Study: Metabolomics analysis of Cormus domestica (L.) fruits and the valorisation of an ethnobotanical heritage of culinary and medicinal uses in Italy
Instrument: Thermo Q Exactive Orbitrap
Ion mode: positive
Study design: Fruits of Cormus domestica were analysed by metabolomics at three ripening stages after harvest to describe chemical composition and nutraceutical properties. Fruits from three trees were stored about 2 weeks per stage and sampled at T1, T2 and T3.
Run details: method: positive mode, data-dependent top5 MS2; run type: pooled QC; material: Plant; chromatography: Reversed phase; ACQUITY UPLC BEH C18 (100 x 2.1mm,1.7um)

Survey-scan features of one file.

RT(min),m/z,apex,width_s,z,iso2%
8.16,411.2350,7.7e5,13,-,-
8.16,305.2084,6.0e5,7,-,-
8.17,235.1300,1.0e6,6,-,-
8.17,195.1379,9.1e5,19,-,-
8.17,149.0959,7.1e5,5,-,-
8.17,334.2739,6.2e5,3,-,-
8.18,308.1852,1.7e6,3,-,-
8.18,367.1724,1.2e6,5,-,-
8.18,330.1672,1.1e6,4,-,-
8.18,195.1018,1.0e6,3,-,-
8.20,143.0334,7.0e5,7,-,-
8.21,246.2425,1.3e6,3,-,-
8.21,194.1174,1.3e6,6,-,-
8.21,253.1407,1.2e6,5,-,-
8.22,346.3101,4.6e6,3,1,-
8.22,249.2058,1.7e6,4,-,-
8.22,223.0633,1.4e6,17,-,-
8.22,227.1638,1.0e6,7,-,-
8.24,263.0559,2.7e6,15,-,-
8.24,350.9867,1.7e6,4,-,-
8.24,348.9897,1.6e6,4,-,-
8.24,327.0078,1.3e6,4,-,-
8.24,329.0048,1.3e6,4,-,-
8.24,193.1194,1.2e6,3,-,-
8.24,280.9952,7.6e5,164,-,-
8.25,255.1563,6.4e6,4,-,-
8.25,171.1377,1.3e6,6,-,-
8.25,233.1744,6.1e5,3,-,-
8.26,237.1457,2.5e6,6,-,-
8.26,162.9913,1.3e6,9,-,-
8.26,423.1985,6.9e5,4,-,-
8.26,407.2401,6.7e5,44,-,-
8.28,141.9584,3.4e6,20,-,-
8.28,149.0231,2.4e6,5,-,-
8.28,277.1432,2.0e6,4,-,-
8.28,197.1509,1.4e6,3,-,-
8.28,311.1827,1.2e6,5,-,-
8.28,215.1639,8.7e5,4,-,-
8.28,364.3206,6.7e5,5,-,-
8.29,172.1693,2.5e6,5,-,-
8.29,461.2353,1.0e6,3,-,-
8.29,348.2741,1.0e6,5,-,-
8.29,194.1513,8.0e5,4,-,-
8.29,115.0388,8.0e5,42,-,-
8.29,213.1846,6.4e5,11,-,-
8.29,273.2057,5.4e5,3,-,-
8.30,353.2295,3.9e6,6,1,-
8.30,267.1564,2.6e6,5,-,-
8.30,163.0387,1.5e6,6,-,-
8.30,295.2265,1.1e6,6,-,-
8.30,181.1584,6.6e5,6,-,-
8.32,259.0938,2.5e6,4,-,-
8.32,409.2193,1.5e6,15,1,-
8.33,276.2684,4.1e6,3,-,-
8.33,275.1615,3.9e6,4,1,-
8.33,263.1252,3.3e6,4,-,-
8.33,253.1796,2.4e6,5,1,-
8.33,235.1681,8.9e5,15,-,-
8.33,277.0716,6.1e5,20,-,-
8.34,527.3339,2.9e6,5,1,-
8.34,181.1220,1.8e6,4,-,-
8.34,351.2139,1.4e6,11,1,-
8.34,505.3520,6.3e5,3,-,-
8.36,346.3101,4.8e6,4,1,-
8.36,367.1724,9.8e5,5,-,-
8.37,299.1827,2.4e6,3,-,-
8.37,143.0336,7.0e5,87,-,-
8.37,333.1669,6.4e5,3,-,-
8.38,321.2034,9.5e5,16,-,-
8.40,255.1563,5.9e6,5,1,-
8.40,244.2269,2.4e6,3,-,-
8.40,351.1775,1.5e6,4,-,-
8.40,187.1326,1.4e6,6,-,-
8.40,311.2194,1.3e6,5,-,-
8.40,305.2085,1.3e6,5,-,-
8.40,201.1482,1.3e6,5,-,-
8.40,191.1792,1.2e6,4,-,-
8.40,272.2582,9.9e5,3,-,-
8.40,271.2264,8.5e5,3,-,-
8.40,151.1479,7.2e5,5,-,-
8.40,253.2159,6.2e5,6,-,-
8.41,348.3257,3.3e6,3,-,-
8.41,317.1356,1.7e6,4,-,-
8.42,162.9914,1.2e6,9,-,-
8.44,307.1877,1.8e6,6,1,-
8.44,140.0680,1.5e6,101,-,-
8.44,385.2192,1.1e6,3,-,-
8.44,170.0962,8.7e5,6,-,-
8.44,285.2058,5.7e5,6,-,-
8.44,299.2213,5.5e5,5,-,-
8.45,309.2034,2.2e6,4,-,-
8.45,127.9791,1.9e6,183,-,-
8.47,227.1639,3.4e6,4,-,-
8.47,209.1535,1.5e6,4,-,-
8.47,343.2089,1.1e6,4,-,-
8.48,249.1095,8.6e5,3,-,-
8.48,505.3341,6.5e5,7,-,-
8.49,243.1953,5.4e5,7,-,-
8.51,143.1065,3.9e6,4,-,-
8.51,317.1721,2.9e6,4,-,-
8.52,437.1930,2.6e6,3,-,-
8.53,151.0050,4.2e6,245,-,-
8.53,252.2319,3.9e6,3,-,-
8.53,348.3258,3.8e6,3,-,-
8.53,141.9584,3.0e6,5,-,-
8.53,269.1722,8.0e5,5,-,-
8.55,346.3101,5.5e6,4,1,-
8.55,181.1221,1.9e6,4,-,-
8.55,306.2636,1.4e6,4,-,-
8.55,173.0780,1.0e6,103,-,-
8.55,311.2193,9.3e5,6,-,-
8.56,307.2241,5.4e6,4,1,-
8.56,267.2316,1.2e6,3,-,-
8.56,228.2319,1.0e6,4,-,-
8.56,203.1040,8.9e5,4,-,-
8.56,383.1997,8.7e5,3,-,-
8.57,105.0334,2.5e6,4,-,-
8.57,167.0702,1.1e6,4,-,-
8.57,263.1616,1.1e6,5,-,-
8.57,333.1669,8.6e5,3,-,-
8.60,341.1568,5.7e6,4,1,-
8.60,319.1750,8.5e5,4,-,-
8.61,615.4033,2.6e6,4,-,-
8.61,275.1615,2.3e6,5,-,-
8.61,253.1796,1.5e6,5,-,-
8.61,353.2297,1.4e6,4,-,-
8.61,637.3850,1.4e6,3,-,-
8.61,327.1784,9.7e5,4,-,-
8.61,258.2790,9.1e5,4,-,-
8.63,228.2683,7.8e5,3,-,-
8.64,253.1408,5.5e6,4,1,8
8.64,231.1588,2.2e6,4,-,-
8.65,335.2190,4.2e6,8,1,-
8.65,129.1272,3.1e6,3,-,-
8.65,313.2370,1.0e6,8,-,-
8.65,281.1724,9.6e5,11,-,-
8.65,221.1505,7.7e5,4,-,-
8.65,467.2613,5.9e5,19,-,-
8.65,340.3571,5.5e5,5,-,-
8.67,299.1616,4.7e6,3,1,-
8.67,111.1167,4.4e6,4,-,-
8.67,274.2738,4.2e6,4,-,-
8.67,221.1170,2.2e6,3,-,-
8.67,349.1983,1.4e6,4,-,-
8.67,277.1791,1.3e6,4,-,-
8.67,217.1796,1.2e6,4,-,-
8.67,361.2345,9.8e5,5,-,-
8.67,319.1513,9.6e5,3,-,-
8.67,294.2061,8.6e5,3,-,-
8.67,301.1320,6.1e5,4,-,-
8.68,199.1690,5.3e6,4,1,-
8.68,132.9580,5.1e6,245,-,-
8.68,348.3258,4.4e6,3,-,-
8.68,251.1978,1.8e6,5,-,-
8.68,267.1564,1.6e6,4,-,-
8.68,393.2244,7.8e5,22,-,-
8.69,318.3000,1.4e6,3,-,-
8.72,172.1693,3.3e6,3,-,-
8.72,194.1513,1.2e6,3,-,-
8.73,290.2840,2.3e6,3,-,-
8.73,317.2085,1.1e6,4,-,-
8.75,119.0846,1.6e6,3,-,-
8.75,139.0544,1.3e6,280,-,-
8.75,272.2582,9.1e5,4,-,-
8.75,340.2577,6.7e5,12,-,-
8.75,362.3050,6.0e5,3,-,-
8.76,476.2639,5.7e6,4,1,-
8.76,446.2535,4.2e6,4,1,-
8.76,444.2377,3.7e6,3,1,-
8.76,462.2483,3.3e6,4,1,-
8.76,329.2297,7.1e5,5,-,-
8.77,135.0801,3.3e6,3,-,-
8.77,499.1635,2.6e6,3,1,-
8.77,243.0957,2.6e6,3,2,-
8.77,867.3708,2.4e6,3,1,-
8.77,488.3002,2.2e6,3,1,-
8.77,281.1382,2.0e6,3,-,-
8.77,846.4417,1.6e6,3,-,-
8.77,523.1302,1.3e6,3,-,-
8.77,505.1804,1.2e6,3,-,-
8.77,515.1358,9.3e5,3,-,-
8.77,483.1862,8.0e5,3,-,-
8.79,228.2320,5.9e5,5,-,-
8.81,173.9847,4.5e6,5,-,-
8.81,251.1250,8.1e5,7,-,-
8.81,211.1690,7.4e5,14,-,-
8.81,233.1509,6.9e5,12,-,-
8.83,348.3257,5.2e6,3,1,-
8.83,141.9584,2.8e6,3,-,-
8.83,318.2788,2.0e6,4,-,-
8.83,207.1351,1.3e6,3,-,-
8.83,274.2738,7.4e5,4,-,-
8.84,419.2399,1.1e6,3,-,-
8.84,227.1639,9.9e5,3,-,-
8.84,321.1670,9.6e5,5,-,-
8.84,249.1459,8.7e5,5,-,-
8.84,167.1427,5.5e5,5,-,-
8.86,252.2295,6.9e6,4,1,-
8.86,223.1663,2.1e6,3,-,-
8.86,212.2369,1.4e6,4,-,-
8.86,186.2214,1.2e6,3,-,-
8.86,263.1978,1.1e6,11,-,-
8.86,203.1793,5.9e5,4,-,-
8.86,165.1635,5.5e5,6,-,-
8.87,323.2190,3.4e6,8,1,-
8.87,301.2847,1.5e6,4,-,-
8.87,527.3340,1.1e6,3,-,-
8.87,333.2032,9.4e5,6,-,-
8.87,330.2635,6.4e5,4,-,-
8.87,183.1741,6.1e5,9,-,-
8.88,173.9847,4.6e6,19,-,-
8.88,296.2194,3.1e6,4,-,-
8.88,101.0082,2.0e6,147,-,-
8.88,186.1850,1.9e6,3,-,-
8.88,335.2189,1.7e6,6,1,-
8.88,228.1957,1.4e6,3,-,-
8.88,295.2264,1.0e6,14,-,-
8.88,208.1669,7.3e5,3,-,-
8.88,243.1353,5.7e5,7,-,-
8.89,241.1771,1.4e6,6,-,-
8.91,102.1276,5.5e6,134,-,-
8.91,271.2265,2.6e6,6,1,-
8.91,361.1981,1.3e6,4,-,-
8.91,247.1666,1.2e6,4,-,-
8.91,367.2453,7.6e5,15,-,-
8.91,211.2054,6.8e5,7,-,-
8.91,302.2837,6.6e5,7,-,-
8.91,193.1948,5.6e5,3,-,-
8.92,237.1457,1.4e6,5,-,-
8.92,265.1407,8.2e5,6,-,-
8.92,239.2003,5.5e5,13,-,-
8.94,254.2475,5.0e6,4,1,-
8.94,257.2108,1.7e6,6,-,-
8.95,249.1822,6.8e6,4,-,-
8.95,265.1771,2.1e6,6,1,-
8.95,209.1897,1.1e6,3,-,-
8.95,198.1850,9.5e5,3,-,-
8.95,153.1271,8.7e5,4,-,-
8.95,243.1952,6.1e5,6,-,-
8.96,299.1615,6.3e6,3,1,-
8.96,221.1170,2.4e6,3,-,-
8.96,294.2061,2.2e6,3,-,-
8.96,191.1792,1.6e6,4,-,-
8.96,337.2346,1.3e6,8,-,-
8.96,283.1877,9.0e5,4,-,-
8.96,259.1302,7.0e5,3,-,-
8.96,331.1876,6.9e5,4,-,-
8.96,161.0958,5.6e5,4,-,-
8.98,144.9480,3.1e6,145,-,-
8.98,115.0387,6.1e5,8,-,-
8.99,319.2241,6.5e6,4,1,-
8.99,297.2422,2.9e6,4,1,-
8.99,415.2110,2.6e6,4,-,-
8.99,149.0959,2.2e6,4,-,-
8.99,453.1668,1.6e6,3,-,-
8.99,267.1564,1.2e6,6,-,-
8.99,289.1791,1.1e6,8,-,-
9.00,230.2476,5.8e6,4,1,-
9.00,359.2400,5.3e6,3,-,-
9.00,90.9765,4.7e6,78,-,-
9.00,354.2846,3.5e6,3,-,-
9.00,103.0752,6.6e5,6,-,-
9.02,166.9847,2.1e6,82,-,-
9.02,409.2557,1.1e6,11,-,-
9.03,318.2788,4.9e6,3,-,-
9.03,227.1639,2.1e6,3,-,-
9.03,295.2267,1.4e6,5,-,-
9.03,259.1664,1.3e6,5,-,-
9.03,195.1378,1.0e6,4,-,-
9.03,333.2033,9.4e5,7,-,-
9.03,269.1720,9.3e5,5,-,-
9.03,149.1323,6.2e5,6,-,-
9.03,221.1507,5.9e5,6,-,-
9.04,338.2608,2.3e6,5,-,-
9.04,191.1792,1.7e6,3,-,-
9.04,209.1897,1.4e6,3,-,-
9.04,135.1166,1.1e6,4,-,-
9.04,209.1534,1.0e6,4,-,-
9.04,365.2293,9.8e5,12,-,-
9.04,223.2053,8.9e5,5,-,-
9.04,265.2137,6.7e5,10,-,-
9.04,231.1352,5.9e5,8,-,-
9.06,348.3255,4.2e6,4,-,-
9.06,311.1612,1.6e6,7,-,-
9.06,221.1896,9.6e5,4,-,-
9.06,116.9896,6.4e5,6,-,-
9.07,241.1771,4.0e6,4,-,-
9.07,212.2369,2.9e6,5,-,-
9.07,305.3216,2.0e6,3,-,-
9.07,183.1353,1.6e6,7,-,-
9.07,134.0962,1.3e6,3,-,-
9.07,76.3244,1.1e6,3,-,-
9.07,290.9862,7.1e5,46,-,-
9.07,270.2424,6.3e5,5,-,-
9.08,91.0523,2.8e6,4,-,-
9.08,141.9583,2.3e6,6,-,-
9.08,150.9686,1.1e6,188,-,-
9.10,453.3357,2.0e6,3,-,-
9.10,292.2242,1.5e6,5,-,-
9.10,605.3352,1.3e6,3,-,-
9.10,221.1171,7.5e5,3,-,-
9.10,223.1689,5.8e5,6,-,-
9.11,145.0493,4.5e6,84,-,-
9.11,325.1981,2.8e6,3,-,-
9.11,272.2581,2.2e6,3,-,-
9.11,259.1301,5.9e5,4,-,-
9.11,339.2150,5.9e5,11,-,-
9.11,347.2186,5.8e5,8,-,-
9.12,349.0596,1.1e6,3,-,-
9.12,405.2607,6.6e5,7,-,-
9.12,345.2032,5.5e5,3,-,-
9.14,302.2839,2.7e6,3,-,-
9.15,257.1508,2.7e6,3,-,-
9.15,338.2602,2.7e6,4,1,34
9.15,267.1927,1.2e6,8,-,-
9.15,227.2002,8.6e5,8,-,-
9.16,337.0745,2.2e6,16,1,14
9.16,331.1876,1.7e6,4,-,-
9.18,277.1796,6.8e6,4,-,-
9.18,290.2839,2.4e6,3,-,-
9.18,365.1355,1.9e6,3,-,-
9.18,161.0958,1.5e6,4,-,-
9.18,323.2555,9.1e5,6,-,-
9.18,203.1064,9.1e5,3,-,-
9.18,355.2452,6.7e5,4,-,-
9.18,241.2158,6.7e5,25,-,-
9.18,163.0751,6.5e5,5,-,-
9.19,489.3568,1.9e6,3,-,-
9.20,437.1929,2.0e6,4,-,-
9.22,267.1563,2.4e6,4,-,-
9.22,361.1980,1.4e6,3,-,-
9.22,115.0387,6.9e5,10,-,-
9.22,186.1850,5.7e5,3,-,-
9.23,293.2085,2.7e6,5,-,-
9.23,287.1979,1.5e6,3,-,-
9.23,353.2297,8.3e5,11,-,-
9.23,285.2420,7.2e5,6,-,-
9.23,245.1744,5.6e5,6,-,-
9.24,343.2951,6.6e6,4,1,-
9.24,365.2770,6.4e6,4,1,-
9.24,249.1846,4.3e6,3,1,-
9.24,271.1665,1.9e6,3,-,-
9.24,301.1772,1.2e6,4,-,-
9.24,378.3210,1.1e6,3,-,-
9.24,261.1246,9.0e5,2,-,-
9.24,119.0853,8.6e5,4,-,-
9.26,173.9847,3.8e6,78,-,-
9.26,281.1721,1.6e6,5,-,-
9.26,294.2402,9.8e5,4,-,-
9.26,383.2766,5.5e5,3,-,-
9.27,306.2788,6.9e6,3,-,-
9.27,309.2033,3.4e6,3,1,-
9.27,453.3356,2.1e6,2,-,-
9.27,140.0680,1.6e6,27,-,-
9.27,285.2034,8.9e5,3,-,-
9.29,295.2265,6.0e6,3,1,-
9.29,330.2635,5.5e6,4,1,-
9.29,256.2631,1.8e6,4,-,-
9.29,195.1377,1.7e6,4,-,-
9.29,219.1740,1.5e6,4,-,-
9.29,277.2156,1.4e6,4,-,-
9.29,333.2032,1.4e6,6,-,-
9.29,357.2009,1.3e6,5,-,-
9.29,393.2607,1.1e6,11,-,-
9.29,311.2208,9.7e5,7,-,-
9.29,309.2420,9.4e5,4,-,-
9.29,383.2104,6.3e5,3,-,-
9.30,227.1638,4.0e6,4,1,-
9.30,191.0853,3.9e6,3,-,-
9.31,221.1507,2.1e6,3,-,-
9.31,225.1826,1.1e6,4,-,-
9.31,292.2244,8.4e5,3,-,-
9.33,141.9584,2.2e6,9,-,-
9.33,349.2345,1.8e6,7,1,-
9.33,457.2767,8.6e5,3,-,-
9.33,104.1068,6.6e5,7,-,-
9.33,341.2681,5.7e5,5,-,-
9.34,163.0751,4.2e6,5,1,-
9.34,381.2608,1.7e6,11,1,-
9.34,343.1536,1.4e6,5,-,-
9.34,289.2135,1.3e6,5,-,-
9.34,338.2661,1.3e6,3,-,-
9.34,286.3101,6.0e5,3,-,-
9.35,273.1458,3.6e6,4,-,-
9.35,195.1016,3.0e6,3,-,-
9.35,379.2450,2.5e6,4,1,-
9.35,200.2006,1.7e6,3,-,-
9.35,185.0570,1.1e6,3,-,-
9.35,177.0909,6.8e5,6,-,-
9.35,283.1877,6.4e5,5,-,-
9.35,267.2316,6.1e5,6,-,-
9.35,360.1799,5.7e5,3,-,-
9.37,318.3152,3.0e6,3,-,-
9.37,487.3413,1.6e6,4,-,-
9.37,469.3304,9.1e5,3,-,-
9.38,201.0883,3.8e6,3,-,-
9.38,161.0958,3.1e6,6,1,-
9.38,159.1166,2.3e6,6,-,-
9.38,255.1926,1.7e6,6,-,-
9.38,305.1506,1.4e6,3,-,-
